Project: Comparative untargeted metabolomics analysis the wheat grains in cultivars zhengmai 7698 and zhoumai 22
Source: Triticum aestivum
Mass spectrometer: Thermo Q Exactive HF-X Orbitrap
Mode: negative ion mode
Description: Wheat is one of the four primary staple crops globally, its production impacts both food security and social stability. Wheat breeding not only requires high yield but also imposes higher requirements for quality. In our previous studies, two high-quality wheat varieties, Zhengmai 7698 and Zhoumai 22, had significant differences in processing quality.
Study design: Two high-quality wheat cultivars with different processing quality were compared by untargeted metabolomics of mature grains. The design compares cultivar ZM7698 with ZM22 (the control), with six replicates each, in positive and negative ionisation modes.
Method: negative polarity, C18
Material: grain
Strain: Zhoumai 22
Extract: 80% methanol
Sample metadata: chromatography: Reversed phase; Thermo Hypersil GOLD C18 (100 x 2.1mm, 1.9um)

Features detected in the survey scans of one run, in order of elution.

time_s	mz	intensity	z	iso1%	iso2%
627	341.3060	2.2e6	1	21	-
628	867.1193	2.4e6	1	30	-
628	935.1091	1.4e6	1	36	-
629	423.2906	2.5e6	1	31	-
629	152.9948	1.6e6	-	-	-
629	527.2008	4.1e6	1	30	-
630	321.2104	7.9e6	1	17	-
630	355.3217	5.7e6	1	29	-
630	595.1905	2.4e6	1	26	-
630	423.3092	1.5e6	1	22	109
630	970.4970	1.9e6	1	54	-
631	389.3060	3.1e6	1	27	-
631	758.8664	1.6e6	-	-	-
632	741.5254	9.1e6	-	-	-
632	1037.4810	3.2e6	1	46	28
632	899.4908	2.1e6	1	58	-
632	718.8556	1.9e6	1	31	-
632	1105.4681	1.8e6	1	56	37
632	714.8445	1.4e6	-	-	-
632	786.8432	1.4e6	1	26	-
632	808.5078	4.0e6	1	39	16
632	969.4932	4.0e6	-	-	-
632	700.4930	3.5e6	1	47	13
632	403.3063	3.4e6	1	26	-
632	510.8812	2.3e6	-	-	-
632	646.8567	1.8e6	-	-	-
633	165.0399	8.4e6	1	5	7
633	149.0085	5.1e6	-	-	-
633	963.6262	2.3e6	1	68	-
633	876.4954	1.4e6	1	43	-
633	112.9819	1.7e6	-	-	-
634	443.2473	6.1e6	1	35	12
634	508.3405	5.6e6	1	28	-
634	541.2698	3.0e6	1	28	-
634	893.1358	2.8e6	-	-	-
634	961.1227	2.1e6	1	30	-
634	636.3496	1.4e6	1	42	-
634	917.6214	1.4e6	1	58	-
635	325.2746	7.2e6	1	28	-
635	393.2620	2.0e6	-	-	-
635	826.1517	1.6e6	-	-	-
636	993.4107	2.7e6	1	50	17
636	563.3353	2.4e6	-	-	-
636	479.1937	1.5e6	1	28	-
636	1161.6733	1.4e6	1	57	-
636	411.2063	4.2e6	1	22	-
636	395.3529	1.8e6	-	-	-
637	653.4739	8.3e6	1	44	10
637	721.4618	7.1e6	1	45	10
637	789.4489	7.0e6	1	39	11
637	327.2539	4.9e6	1	21	-
637	857.4364	4.1e6	1	48	12
637	925.4239	3.3e6	1	45	14
637	381.1738	3.3e6	1	24	-
637	331.2641	2.9e6	1	26	-
637	1061.3983	2.2e6	1	40	-
637	1042.7456	1.9e6	1	66	36
637	1025.6992	1.8e6	1	58	-
637	957.7091	1.6e6	1	73	-
637	1093.6853	1.5e6	1	58	-
637	298.9425	1.3e6	-	-	-
637	689.1733	8.7e6	1	28	8
637	1110.7331	1.6e6	1	60	-
637	1137.7564	1.6e6	1	71	49
637	339.2076	1.4e6	-	-	-
638	757.1608	6.3e6	1	28	10
638	825.1485	5.2e6	-	-	-
638	743.5431	1.9e6	1	35	-
639	497.2887	1.5e6	1	36	-
641	371.2953	3.6e6	1	21	-
641	461.3634	1.5e6	1	40	-
642	249.9636	2.9e6	-	-	-
642	393.2776	1.7e6	-	-	-
642	283.2642	1.3e6	1	24	-
643	116.9196	3.8e6	1	9	-
643	269.2485	3.3e6	1	18	-
643	575.4106	1.6e6	-	-	-
643	591.4419	8.5e6	1	45	10
643	657.8887	2.9e6	-	-	-
644	131.9432	2.0e6	-	-	-
646	716.5678	1.3e6	1	48	-
647	313.2748	3.5e6	1	25	-
647	594.3778	2.2e6	1	48	-
647	942.4704	4.0e6	1	44	-
647	824.5452	3.0e6	-	-	-
647	1010.4579	2.5e6	1	52	-
647	1037.4810	2.5e6	-	-	-
647	696.6149	1.7e6	1	46	-
648	874.4829	5.4e6	-	-	-
648	771.5185	4.5e6	-	-	-
648	374.9064	3.0e6	-	-	-
648	714.8442	1.8e6	-	-	-
648	629.3846	1.6e6	1	51	-
648	782.8315	1.3e6	-	-	-
650	894.8415	1.5e6	-	-	-
651	269.2485	4.0e6	1	18	-
651	875.4863	2.5e6	-	-	-
651	337.2359	2.5e6	1	21	-
652	743.4874	8.0e6	1	45	-
652	307.2641	4.2e6	1	20	-
652	769.6028	3.2e6	1	28	-
652	813.4904	2.9e6	1	49	-
652	730.5035	1.7e6	-	-	-
652	375.2514	1.5e6	-	-	-
652	593.4787	1.3e6	1	52	-
653	327.2902	2.2e6	1	22	-
653	248.9544	1.3e6	-	-	-
653	772.5217	2.5e6	-	-	-
653	112.9823	1.7e6	-	-	-
654	1063.6515	1.4e6	1	65	-
654	825.5750	9.3e6	1	55	-
654	768.5995	6.3e6	-	-	-
654	814.6053	2.4e6	1	53	-
654	1078.4446	1.7e6	-	-	-
654	698.8730	1.5e6	-	-	-
655	860.8475	7.1e6	1	18	-
655	928.8351	4.5e6	-	-	-
655	819.5032	4.0e6	1	48	-
655	1002.7489	3.5e6	1	46	-
655	442.8939	3.0e6	-	-	-
655	996.8224	2.9e6	-	-	-
655	826.8544	2.6e6	1	15	-
655	646.8567	2.4e6	-	-	-
655	672.4696	2.1e6	-	-	-
655	562.8984	1.8e6	-	-	-
655	630.8859	1.7e6	-	-	-
655	308.9158	1.4e6	-	-	-
656	417.2411	9.3e6	1	23	-
656	758.8665	2.5e6	-	-	-
656	485.2284	2.1e6	1	27	-
656	494.9109	1.7e6	-	-	-
656	449.3635	5.3e6	1	31	-
657	671.4662	5.2e6	-	-	-
657	590.9023	1.6e6	-	-	-
657	827.5808	1.4e6	-	-	-
657	1064.8099	2.0e6	-	-	-
658	453.9261	3.7e6	-	-	-
658	397.3110	2.6e6	1	32	-
659	505.4263	2.9e6	1	33	-
659	698.6302	2.1e6	-	-	-
659	510.8813	3.0e6	-	-	-
659	690.8792	2.3e6	-	-	-
660	859.5250	4.6e6	-	-	-
661	696.6511	2.2e6	1	47	-
662	578.8689	3.1e6	-	-	-
662	725.8765	2.3e6	-	-	-
662	165.0547	2.5e6	-	-	-
662	238.9314	2.2e6	-	-	-
663	489.2776	5.1e6	1	30	-
663	840.6572	3.8e6	1	61	19
663	426.9231	1.5e6	-	-	-
664	915.6053	2.9e6	1	60	19
664	283.1104	2.1e6	-	-	-
664	295.2640	1.4e6	-	-	-
664	1029.5984	1.3e6	1	66	-
665	961.6107	5.8e6	1	55	-
665	454.9271	1.6e6	-	-	-
665	347.2954	8.8e6	1	26	-
665	385.9386	3.7e6	-	-	-
665	661.5054	1.8e6	1	39	-
665	393.3011	1.5e6	1	24	-
666	317.9510	4.4e6	-	-	-
666	955.6008	1.3e6	1	62	-
667	712.5370	6.4e6	1	46	14
667	855.5032	2.4e6	-	-	-
667	758.5422	2.3e6	1	53	16
667	386.9396	1.5e6	-	-	-
669	248.9544	1.3e6	-	-	-
669	925.5063	3.6e6	1	53	-
669	769.5033	2.0e6	-	-	-
669	694.4536	1.7e6	-	-	-
669	113.9250	1.5e6	-	-	-
670	383.3530	2.7e6	1	31	-
671	395.2776	5.1e6	1	23	-
672	983.5950	3.7e6	1	57	17
672	318.9519	1.9e6	-	-	-
672	993.4938	1.6e6	-	-	-
672	367.3580	1.5e6	1	26	-
672	281.2848	1.3e6	-	-	-
672	693.4504	3.6e6	-	-	-
672	758.4980	2.1e6	1	55	-
672	937.5900	1.8e6	1	54	-
672	693.4946	1.8e6	1	49	-
672	856.5059	1.5e6	-	-	-
673	577.4264	6.5e6	1	38	10
673	116.9197	4.0e6	-	-	-
673	748.5211	2.5e6	-	-	-
673	709.4820	1.6e6	1	54	-
673	589.4262	1.6e6	1	48	-
673	132.9223	8.0e6	-	-	-
674	419.3166	2.2e6	1	30	-
675	555.2139	6.2e6	1	25	-
675	419.2391	5.2e6	1	23	-
675	623.2016	4.2e6	1	28	-
675	691.1892	3.9e6	1	31	-
675	759.1768	3.1e6	1	27	-
675	827.1643	2.4e6	1	31	-
675	895.1515	1.5e6	1	36	-
676	487.2266	5.5e6	1	24	-
676	397.2444	1.6e6	1	27	-
676	413.2221	1.6e6	-	-	-
676	212.9986	1.3e6	-	-	-
677	437.2673	1.7e6	1	25	-
678	417.3374	3.3e6	1	31	-
679	683.6392	4.4e6	1	25	-
680	430.9282	3.1e6	1	18	15
680	728.6414	2.4e6	1	46	-
680	498.9159	2.4e6	1	21	18
680	566.9033	2.4e6	1	28	19
680	634.8908	2.3e6	1	19	16
680	1074.5103	1.4e6	1	51	-
680	112.9867	1.3e6	-	-	-
681	695.5101	7.3e6	1	46	12
681	294.9533	6.1e6	1	15	14
681	353.3060	2.7e6	1	22	-
681	1006.5231	1.9e6	1	50	20
681	854.8305	1.4e6	-	-	-
682	362.9409	8.6e6	1	18	-
682	610.5611	7.4e6	1	19	5
682	239.0594	4.7e6	-	-	-
682	938.5360	3.2e6	1	53	16
682	226.9656	6.7e6	1	15	-
683	870.5484	6.4e6	1	51	-
683	144.9982	2.4e6	1	17	-
683	313.0785	1.9e6	-	-	-
683	225.0249	1.5e6	-	-	-
683	563.5521	1.5e6	-	-	-
684	650.8685	6.8e6	1	14	5
684	786.8437	2.7e6	-	-	-
684	224.0269	1.8e6	-	-	-
685	718.8561	4.5e6	-	-	-
685	297.0469	1.5e6	1	25	-
685	742.5829	1.3e6	-	-	-
686	736.4930	4.2e6	-	-	-
687	309.2799	5.7e6	1	23	-
687	666.6409	2.5e6	-	-	-
687	560.8861	1.9e6	-	-	-
687	848.8141	1.6e6	1	17	-
687	515.8966	1.5e6	1	37	-
688	780.8264	3.0e6	1	17	-
688	712.6463	2.7e6	1	50	14
688	737.4965	2.0e6	-	-	-
688	712.8391	5.2e6	1	17	-
688	578.5156	1.9e6	1	39	-
688	624.5210	1.5e6	1	46	-
689	694.6358	1.8e6	1	52	-
689	637.5892	1.6e6	-	-	-
689	492.8988	2.5e6	1	22	-
690	599.3206	3.2e6	1	33	-
690	174.9116	1.6e6	-	-	-
690	987.6269	1.3e6	1	67	-
691	910.7849	1.3e6	-	-	-
691	842.7969	2.3e6	-	-	-
692	644.8515	9.7e6	-	-	-
692	774.8095	5.1e6	1	16	-
693	424.9115	3.6e6	-	-	-
693	174.9128	2.2e6	-	-	-
693	904.7682	1.9e6	-	-	-
695	174.9969	2.5e6	-	-	-
695	622.8567	2.3e6	1	23	26
695	174.9623	6.2e6	-	-	-
695	174.9462	5.2e6	-	-	-
695	174.9409	1.5e6	-	-	-
695	160.9820	1.3e6	-	-	-
695	174.9369	1.3e6	-	-	-
696	174.9995	2.4e6	-	-	-
696	174.9669	2.0e6	-	-	-
696	174.9479	5.0e6	-	-	-
696	130.9651	2.0e6	-	-	-
696	932.5192	1.4e6	1	45	-
696	642.8271	1.3e6	-	-	-
698	511.3040	7.8e6	1	23	-
698	174.9117	2.7e6	-	-	-
698	571.8503	4.1e6	1	45	-
698	554.8692	2.9e6	-	-	-
698	734.7989	1.4e6	-	-	-
698	684.8275	1.4e6	-	-	-
698	640.8375	1.4e6	-	-	-
699	760.5584	5.3e6	-	-	-
699	574.8388	2.3e6	-	-	-
699	769.7953	1.4e6	-	-	-
701	486.8820	3.2e6	1	24	-
701	548.8532	1.5e6	-	-	-
701	635.8263	1.5e6	-	-	-
701	703.8132	1.5e6	-	-	-
701	966.7384	1.4e6	-	-	-
701	173.9255	4.5e6	-	-	-
701	836.7798	4.3e6	-	-	-
701	506.8510	2.8e6	-	-	-
701	304.8979	2.5e6	-	-	-
701	616.8399	2.1e6	-	-	-
701	606.8178	1.9e6	-	-	-
701	750.5294	1.5e6	1	44	39
701	669.8200	1.3e6	-	-	-
702	768.7923	8.5e6	-	-	-
702	747.5169	5.5e6	-	-	-
702	762.7749	5.2e6	-	-	-
702	830.7628	4.4e6	1	18	18
702	503.8629	4.0e6	1	45	-
702	761.5618	2.7e6	-	-	-
702	639.8379	2.5e6	-	-	-
702	438.8645	3.5e6	-	-	-
702	174.9434	2.4e6	-	-	-
702	144.9225	1.9e6	-	-	-
702	634.8206	1.7e6	-	-	-
702	601.8328	1.4e6	-	-	-
702	636.8090	1.4e6	-	-	-
703	304.8935	2.6e6	-	-	-
703	174.9695	2.4e6	-	-	-
704	694.7872	3.3e6	1	17	-
704	898.7503	2.5e6	-	-	-
705	806.5831	3.1e6	1	21	-
705	633.8204	2.7e6	-	-	-
707	304.9058	4.6e6	-	-	-
707	408.8732	1.9e6	-	-	-
707	174.9756	1.8e6	-	-	-
707	304.9349	1.7e6	-	-	-
707	674.8044	1.4e6	-	-	-
708	805.5798	9.8e6	-	-	-
708	744.5552	4.6e6	-	-	-
708	648.7905	2.9e6	-	-	-
708	769.5033	2.0e6	-	-	-
708	580.8028	1.5e6	-	-	-
708	872.5635	1.5e6	-	-	-
708	174.9695	1.5e6	-	-	-
708	856.6078	1.3e6	1	49	-
708	828.5785	1.6e6	1	42	-
708	875.4605	1.3e6	-	-	-
709	211.9176	1.5e6	-	-	-
711	560.8184	3.6e6	-	-	-
711	568.8384	1.9e6	-	-	-
711	494.8276	1.3e6	-	-	-
711	492.8309	4.6e6	-	-	-
711	500.8486	2.6e6	-	-	-
711	170.8324	2.6e6	-	-	-
711	628.8062	2.3e6	-	-	-
711	506.8691	2.3e6	-	-	-
711	426.8393	1.9e6	-	-	-
711	622.7893	1.7e6	-	-	-
711	440.8157	1.7e6	-	-	-
711	636.8250	1.7e6	-	-	-
711	432.8568	1.6e6	-	-	-
711	690.7769	1.4e6	-	-	-
711	508.8041	1.3e6	-	-	-
711	562.8155	1.3e6	-	-	-
711	298.8782	1.3e6	-	-	-
711	554.8013	1.3e6	-	-	-
712	191.9456	9.3e6	-	-	-
712	172.8672	8.3e6	-	-	-
712	150.9471	8.1e6	-	-	-
712	128.8770	7.9e6	-	-	-
712	362.8728	6.1e6	-	-	-
712	308.9212	6.0e6	-	-	-
712	321.9041	5.5e6	-	-	-
712	424.8433	4.9e6	-	-	-
712	178.9624	4.7e6	-	-	-
712	154.8976	4.5e6	-	-	-
712	230.9046	3.6e6	-	-	-
712	201.8887	3.5e6	-	-	-
712	207.8363	3.2e6	-	-	-
712	438.8793	3.2e6	-	-	-
712	205.8392	3.0e6	-	-	-
712	152.9442	2.9e6	-	-	-
712	157.8622	2.8e6	-	-	-
712	376.9087	2.7e6	-	-	-
712	284.8565	2.5e6	-	-	-
712	136.9677	2.2e6	-	-	-
712	360.8631	2.1e6	-	-	-
712	187.8604	2.0e6	-	-	-
712	203.8858	2.0e6	-	-	-
712	168.8354	2.0e6	-	-	-
712	364.8694	2.0e6	-	-	-
712	278.9075	1.8e6	-	-	-
712	173.8936	1.8e6	-	-	-
712	312.8547	1.7e6	-	-	-
712	260.9020	1.7e6	-	-	-
712	122.8930	1.7e6	-	-	-
712	215.8681	1.7e6	-	-	-
712	378.8454	1.7e6	-	-	-
712	172.8295	1.6e6	-	-	-
712	159.8593	1.6e6	-	-	-
712	195.9528	1.6e6	-	-	-
712	244.9403	1.5e6	-	-	-
712	259.9337	1.5e6	-	-	-
712	189.8574	1.4e6	-	-	-
712	232.9016	1.4e6	-	-	-
712	111.9740	1.3e6	-	-	-
712	125.8720	1.3e6	-	-	-
712	310.8576	5.3e6	-	-	-
712	158.8459	2.7e6	-	-	-
712	156.8947	2.6e6	-	-	-
712	234.9116	2.5e6	-	-	-
712	168.9336	1.7e6	-	-	-
712	286.8536	1.6e6	-	-	-
712	166.8323	1.5e6	-	-	-
712	134.8936	1.5e6	-	-	-
712	130.8740	1.3e6	-	-	-
715	110.9716	1.4e6	-	-	-
